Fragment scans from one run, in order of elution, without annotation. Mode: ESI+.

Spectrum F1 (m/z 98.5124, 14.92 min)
Product m/z	norm. int.
77.0033	2
77.9988	15
81.9997	3
86.0073	8
87.0047	100
88.0075	3
90.9490	4
95.0117	3
96.0100	49
97.0101	5

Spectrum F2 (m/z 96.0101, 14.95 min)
Product m/z	norm. int.
77.0033	4
77.0405	2
78.0000	19
82.9970	6
86.0080	17
87.0054	100
87.0993	2
90.9496	6
96.0105	25

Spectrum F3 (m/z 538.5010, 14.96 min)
Product m/z	norm. int.
354.8080	16
368.7883	18
406.4500	24
475.0984	18
495.8712	29
496.1090	18
498.4960	42
507.4965	27
510.0000	100
519.0023	67

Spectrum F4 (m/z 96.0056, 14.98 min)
Product m/z	norm. int.
77.0004	4
77.0415	4
78.0001	20
81.9400	4
82.9996	4
86.0063	17
87.0053	100
89.9390	2
90.9496	17

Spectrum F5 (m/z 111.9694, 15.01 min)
Product m/z	norm. int.
78.0003	20
82.9980	4
87.0050	100
88.0055	9
90.9487	10
96.0100	22
97.0101	8
99.0133	6
99.9485	16
109.9440	4

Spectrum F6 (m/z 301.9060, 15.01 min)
Product m/z	norm. int.
132.9596	51
189.8786	31
232.8819	23
235.8697	28
237.9076	27
250.8923	34
253.8809	71
278.8823	45
280.8805	23
296.9004	100

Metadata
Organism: Mus musculus
Instrument: maXis
Preparation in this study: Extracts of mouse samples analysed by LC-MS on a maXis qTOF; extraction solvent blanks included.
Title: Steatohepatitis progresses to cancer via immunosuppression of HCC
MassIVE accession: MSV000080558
